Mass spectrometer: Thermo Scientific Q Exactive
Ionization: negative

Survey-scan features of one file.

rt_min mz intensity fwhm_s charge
3.87 173.046 3.8e6 20 -
4.03 229.108 3.2e6 4 1
4.03 259.119 2.8e6 4 1
4.03 273.135 2.5e6 4 1
4.03 157.123 1.8e6 7 1
4.03 241.073 1.6e6 3 1
4.04 213.150 1.3e7 3 1
4.04 215.093 7.6e6 5 1
4.04 257.103 3.6e6 4 1
4.04 241.145 3.5e6 4 1
4.04 243.124 3.2e6 4 1
4.04 157.051 2.5e6 6 1
4.04 227.166 2.3e6 3 1
4.04 299.187 2.1e6 3 1
4.04 187.098 1.8e6 6 -
4.04 257.140 1.8e6 4 1
4.04 129.092 1.8e6 4 -
4.04 143.108 1.7e6 4 -
4.05 95.025 2.6e6 4 -
4.06 840.577 2.0e6 6 1
4.08 96.970 6.2e6 16 -
4.08 816.533 2.8e6 9 -
4.08 98.967 2.4e6 17 -
4.11 792.533 1.6e6 9 -
4.20 406.168 4.6e7 29 1
6.42 87.973 6.1e6 118 -
6.48 144.970 3.2e6 127 -
6.48 329.483 2.0e6 115 -
6.48 303.980 1.6e6 126 -
6.50 70.946 9.5e6 119 -
6.51 328.485 1.7e6 115 -
6.52 354.987 1.7e6 117 -
6.52 355.985 1.6e6 112 -
6.55 356.984 1.9e6 118 -
6.55 462.990 1.7e6 108 -
6.55 301.983 2.1e6 124 -
6.57 74.940 1.7e6 109 -
6.59 140.976 9.9e6 127 -
6.59 142.973 9.8e6 127 -
6.59 193.979 6.2e6 134 -
6.64 72.943 8.6e6 112 -
6.64 195.976 7.9e6 133 -
6.64 89.970 4.2e6 116 -
6.64 197.973 3.9e6 133 -
6.64 123.949 2.1e6 115 -
6.64 125.946 2.1e6 112 -
6.64 248.980 1.9e6 127 -
6.87 530.302 2.2e7 5 1
6.87 558.334 2.1e7 5 1
6.87 578.302 1.4e7 4 1
6.87 554.303 6.9e6 4 1
6.87 500.279 4.6e6 5 1
6.87 602.303 4.4e6 4 1
6.87 524.279 3.7e6 4 1
6.87 582.378 2.5e6 5 1
6.87 619.290 2.0e6 4 1
6.87 556.318 1.9e6 4 1
6.88 480.310 1.0e7 5 1
6.88 452.279 7.0e6 4 1
6.88 599.321 5.6e6 4 1
6.88 554.347 2.5e6 5 1
6.88 524.300 2.0e6 5 1
6.94 173.046 3.1e6 27 1
6.95 143.071 2.2e6 14 1
6.97 94.925 4.7e6 22 -
6.97 129.056 4.6e6 11 1
6.97 145.051 2.6e6 22 -
6.97 92.928 7.0e6 18 -
7.00 168.067 3.6e6 21 1
7.01 164.840 1.9e6 12 -
7.01 190.037 2.8e6 14 1
7.01 162.843 1.9e6 13 -
7.02 142.999 1.6e6 7 -
7.04 101.024 3.0e6 14 1
7.05 116.973 1.7e6 22 -
7.05 129.019 3.4e6 13 1
7.05 142.999 2.1e6 3 1
7.06 226.997 7.4e6 16 1
7.06 219.037 3.5e6 17 -
7.06 134.895 3.2e6 21 -
7.06 279.039 2.9e6 12 1
7.06 208.986 2.0e6 14 1
7.06 159.030 1.7e6 18 1
7.06 258.055 1.6e6 8 -
7.06 189.041 1.3e7 15 -
7.07 96.970 3.9e6 25 -
7.09 142.999 1.7e6 12 -
7.10 255.233 3.5e6 82 1
7.10 115.040 1.9e6 33 -
7.16 121.030 3.3e6 618 -
7.21 283.265 3.1e6 81 -
7.34 89.024 6.6e6 31 1
7.42 103.040 6.0e6 25 1
7.48 157.037 1.9e6 16 -
7.62 281.099 3.0e6 21 1
7.63 218.103 1.1e7 22 1
7.75 217.003 5.4e6 50 -
7.86 75.009 1.7e6 83 -
7.92 128.035 5.1e6 15 1
7.94 165.019 1.8e6 12 1
7.94 159.066 1.7e6 12 -
7.96 237.092 9.2e6 13 1
7.99 134.895 3.3e6 15 -
7.99 117.019 1.9e6 15 1
8.02 94.981 4.5e6 60 -
8.17 131.035 4.0e6 20 1
8.25 582.200 2.2e6 16 1
8.51 203.083 1.2e7 21 -
8.63 147.045 1.7e6 22 -
8.64 164.072 6.8e7 26 1
8.88 130.041 1.7e6 2 -
8.99 130.134 2.5e6 3 -
9.03 131.091 1.2e7 53 -
9.04 130.087 1.7e8 53 -
9.08 212.091 3.2e6 52 -
9.08 130.040 2.4e6 3 -
9.12 130.041 2.2e6 4 1
9.12 130.134 2.4e6 5 1
9.24 130.040 1.8e6 4 1
9.29 130.041 1.6e6 4 -
9.35 130.040 1.8e6 1 -
9.36 130.134 1.9e6 5 -
9.41 130.040 1.9e6 4 1
9.49 130.040 2.0e6 5 1
9.52 130.135 1.9e6 9 1
9.55 130.040 1.7e6 6 1
9.61 146.966 6.1e6 160 -
9.78 105.989 1.9e6 67 -
9.84 141.017 2.9e7 176 -
9.84 217.003 8.3e6 48 1
9.93 174.992 1.8e6 34 -
9.93 128.035 3.2e6 6 1
9.97 237.091 1.3e7 7 1
9.99 99.006 2.0e6 71 1
9.99 305.045 8.7e6 6 1
10.01 165.019 3.8e6 6 1
10.01 173.082 2.8e6 7 1
10.01 201.040 2.6e6 6 1
10.02 245.043 2.1e6 8 -
10.03 176.093 4.0e6 22 1
10.06 159.066 4.9e6 7 1
10.12 145.014 2.6e7 10 -
10.13 101.024 5.2e6 11 1
10.14 348.087 1.6e6 9 -
10.15 115.004 4.3e6 7 -
10.16 148.044 8.9e6 31 1
10.19 161.045 1.3e7 8 1
10.22 124.007 4.8e7 7 1
10.22 131.035 5.3e6 8 1
10.29 180.067 2.9e7 22 1
10.34 146.966 5.1e6 39 -
10.39 245.043 7.0e6 9 1
10.44 173.045 1.7e6 10 1
10.52 161.046 1.5e7 11 1
10.53 145.051 1.9e6 11 -
10.73 116.072 8.7e7 29 1
10.79 131.035 1.4e7 11 -
10.84 251.071 3.6e6 8 1
10.86 188.056 2.5e6 7 1
11.22 251.071 4.8e6 8 -
11.24 195.051 1.3e7 34 1
11.27 188.056 3.6e6 8 1
11.30 118.041 1.1e7 31 -
11.30 74.024 8.5e6 32 -
11.30 167.066 8.4e6 31 -
11.30 223.050 6.7e6 35 -
11.32 327.101 1.8e6 34 -
11.32 73.029 1.7e6 26 -
11.32 185.076 9.1e7 31 -
11.32 92.035 1.5e7 32 -
11.32 123.048 7.6e6 31 -
11.33 245.097 5.2e7 30 -
11.33 378.150 2.3e6 31 -
11.33 248.072 2.9e7 44 -
11.33 371.160 9.9e6 25 -
11.33 184.073 7.7e6 30 -
11.33 149.055 4.9e6 31 1
11.33 244.094 4.2e6 30 -
11.35 221.053 2.1e7 34 -
11.35 247.069 2.3e6 43 -
11.35 220.050 1.7e6 33 -
11.36 105.038 5.3e6 33 -
11.38 136.052 1.9e6 31 -
11.40 379.146 1.3e7 32 -
11.44 117.019 1.6e7 13 1
11.66 134.895 3.9e6 2 -
11.81 103.004 9.1e6 15 1
12.12 146.966 3.2e6 64 -
12.22 114.936 2.1e6 3 -
12.65 114.936 4.5e6 37 -
12.66 116.934 2.0e6 37 -
12.74 123.902 1.1e7 52 1
12.81 128.035 2.5e6 11 1
12.81 146.046 3.3e7 10 1
12.81 288.120 2.0e6 9 1
12.82 102.056 2.9e6 11 1
12.84 134.895 1.3e7 1 -
12.84 136.892 4.2e6 1 -
12.84 96.970 2.8e6 1 -
12.84 132.868 2.7e6 1 -
12.84 134.865 2.0e6 1 -
12.85 306.077 4.5e7 14 1
12.85 328.059 2.1e6 16 -
12.93 147.030 6.7e6 40 1
12.94 133.014 2.3e7 31 1
12.97 404.044 3.0e6 7 1
13.00 606.074 5.6e6 7 1
13.00 98.956 4.8e6 6 -
13.00 96.960 1.1e8 6 -
13.00 194.927 1.5e7 4 1
13.04 118.051 2.2e7 23 -
13.06 173.009 3.7e6 8 1
13.12 175.025 2.7e6 10 1
13.15 145.062 2.6e7 14 1
13.15 565.048 8.4e6 10 1
13.15 321.088 1.8e6 12 1
13.18 329.031 3.8e6 8 1
13.18 304.115 3.3e6 12 1
13.23 74.025 6.8e6 15 1
13.29 346.056 2.7e6 13 1
13.35 214.049 2.5e7 8 1
13.35 104.035 9.1e6 19 1
13.35 579.027 3.0e6 8 1
13.40 662.102 4.7e6 10 1
13.43 316.117 1.1e7 8 1
13.43 174.088 2.5e6 13 1
13.43 242.080 2.4e6 8 1
13.43 337.083 2.2e6 10 1
13.43 131.083 1.7e6 12 1
13.49 426.023 3.3e6 22 1
13.49 116.929 2.6e6 44 -
13.51 667.065 2.8e7 8 1
13.51 333.029 1.2e7 8 2
13.51 611.146 6.9e6 8 1
13.51 334.027 5.5e6 8 2
13.51 670.063 3.7e6 8 -
13.51 671.058 2.6e6 8 1
13.51 305.069 2.1e6 8 2
13.57 217.003 2.9e6 71 1
13.63 191.020 1.4e7 10 1
13.63 505.989 7.9e6 17 1
13.65 196.895 7.2e6 38 -
13.65 123.902 2.4e6 66 -
13.65 114.936 1.6e6 27 1
13.68 239.077 4.9e6 10 1
13.68 96.961 4.5e6 13 -
13.68 179.056 3.8e6 10 1
13.73 97.001 3.8e6 13 -
13.76 96.970 2.8e8 22 1
13.76 194.947 7.0e7 15 1
13.76 78.959 4.2e7 22 1
13.76 176.936 2.6e7 15 -
13.76 292.924 2.2e7 15 1
13.76 216.928 4.9e6 24 -
13.76 390.901 4.5e6 13 1
13.76 174.947 3.9e6 61 -
13.76 314.906 2.8e6 17 -
13.76 156.991 2.6e6 26 -
13.76 412.883 1.8e6 17 -
13.82 178.973 5.0e6 46 1
13.85 96.939 3.6e6 18 -
13.88 97.000 4.2e6 26 -
14.14 86.000 2.1e6 113 -
14.16 97.000 1.6e6 15 -
14.42 280.036 4.1e6 30 1
14.45 242.080 2.1e7 39 1
14.45 168.043 7.6e6 37 1
15.76 105.989 1.7e6 201 -
16.75 94.981 7.3e6 188 -
16.82 155.002 1.4e7 213 -
16.88 141.070 2.9e6 3 -
16.90 176.984 1.7e6 12 -
16.91 178.973 1.1e7 24 -
16.91 140.963 4.8e6 2 -
16.91 141.069 3.7e6 1 -
16.92 262.955 1.6e6 10 1
16.93 204.971 2.9e6 9 1
16.93 126.905 1.6e6 9 -
16.94 140.963 6.7e6 4 -
16.94 140.952 2.3e6 2 1
16.95 146.966 3.9e6 4 -
16.95 141.080 2.3e6 3 -
16.95 286.974 2.2e6 12 1
16.96 246.981 9.4e6 18 -
16.96 260.976 6.0e6 39 -
16.97 78.959 2.2e6 4 -
16.98 368.977 2.2e6 15 -
16.99 99.006 2.1e7 66 -
16.99 140.954 2.1e6 2 -
17.00 282.958 5.1e6 61 -
17.00 89.024 1.7e6 2 -
17.01 141.070 9.5e6 6 -
17.03 140.963 1.0e7 1 -
17.03 141.080 2.2e6 4 -
17.03 140.951 2.2e6 3 -
17.03 450.980 1.8e6 21 -
17.04 119.017 7.7e6 7 1
17.04 328.985 7.1e6 24 1
17.04 143.991 3.8e6 11 -
17.06 140.966 3.3e6 1 -
17.06 78.959 1.6e6 3 -
17.07 179.038 9.0e6 11 -
17.07 223.127 1.7e6 2 -
17.08 141.072 1.0e7 2 -
17.08 410.987 1.0e7 48 -
17.09 140.964 1.2e7 5 1
17.09 140.951 3.6e6 3 -
17.09 222.913 1.8e6 2 -
17.09 181.009 2.7e7 60 1
17.10 141.083 1.8e6 5 -
17.11 141.070 1.2e7 2 -
17.11 141.081 4.4e6 10 -
17.11 223.127 1.9e6 4 -
17.11 342.979 1.6e6 58 -
17.12 364.961 4.1e6 56 -
17.12 127.001 3.6e6 20 -
17.13 140.953 4.8e6 5 1
17.14 141.080 4.4e6 2 -
17.16 140.963 1.5e7 7 -
17.16 141.082 4.3e6 2 -
17.16 222.913 2.2e6 8 1
17.16 304.852 1.8e6 8 -
17.17 141.073 3.0e6 2 -
17.18 140.951 4.4e6 2 -
17.19 492.990 8.6e6 45 -
17.19 264.016 2.1e6 51 -
17.21 140.953 4.9e6 3 1
17.22 263.013 2.8e7 52 -
17.22 141.070 1.5e7 5 -
17.23 141.080 4.8e6 2 1
17.24 140.954 5.1e6 1 -
17.24 141.082 4.4e6 2 -
17.25 116.973 2.0e6 32 -
17.25 141.068 2.5e6 1 -
17.27 141.081 5.1e6 2 1
17.27 627.976 1.8e6 23 -
17.27 345.016 2.8e7 48 -
17.27 446.964 2.5e6 49 -
17.27 428.023 1.8e6 44 -
17.28 119.017 3.9e6 1 -
17.29 127.001 3.5e6 15 -
17.29 141.069 8.8e6 2 -
17.30 140.964 1.6e7 4 -
17.30 140.953 5.4e6 5 -
17.30 222.915 2.6e6 11 1
17.30 304.855 2.3e6 11 3
17.30 119.017 3.7e6 4 -
17.34 427.019 1.4e7 45 -
17.34 141.080 5.1e6 4 -
17.37 141.082 4.8e6 4 -
17.39 141.070 1.6e7 10 1
17.39 140.953 5.7e6 7 1
17.39 305.193 2.4e6 14 1
17.39 709.979 1.6e6 32 -
17.40 140.961 5.1e6 2 1
17.40 223.126 2.7e6 14 -
17.43 668.977 1.8e6 28 1
17.48 141.073 4.1e6 2 -
17.50 140.954 5.5e6 3 -
17.50 140.966 4.0e6 2 -
17.51 141.070 1.5e7 3 -
17.51 119.017 2.9e6 3 -
17.52 140.952 5.0e6 3 -
17.54 119.017 2.8e6 6 -
17.55 470.033 1.3e7 35 -
17.55 141.017 1.2e9 49 1
17.55 223.020 2.7e8 43 1
17.55 306.027 2.6e7 40 -
17.55 389.031 4.5e6 37 1
17.55 304.853 2.6e6 14 -
17.55 591.025 2.3e6 39 -
17.57 575.998 2.0e6 39 1
17.58 141.071 1.3e7 3 1
17.58 739.000 1.0e7 32 -
17.58 307.028 5.1e6 40 -
17.59 140.953 5.3e6 5 -
17.60 635.040 1.7e6 22 -
17.60 140.964 1.5e7 4 -
17.61 346.019 2.8e6 46 -
17.61 780.001 2.0e6 20 -
17.61 961.046 1.6e6 13 -
17.61 387.026 1.9e8 38 -
17.61 469.029 1.0e8 35 -
17.61 715.039 2.0e7 25 -
17.61 574.994 1.2e7 41 -
17.61 656.997 1.1e7 37 -
17.61 634.039 6.3e6 27 -
17.62 509.022 6.8e6 43 -
17.62 697.999 3.2e6 23 1
17.62 528.967 1.9e6 46 -
17.62 616.496 1.7e6 27 -
17.63 533.992 2.8e6 37 2
17.63 119.017 2.6e6 3 -
17.64 141.081 5.7e6 4 1
17.65 141.070 1.7e7 6 1
17.65 797.042 8.2e6 21 1
17.65 821.003 7.1e6 30 -
17.65 645.016 3.3e6 13 -
17.65 223.127 3.0e6 11 -
17.65 305.194 2.7e6 11 -
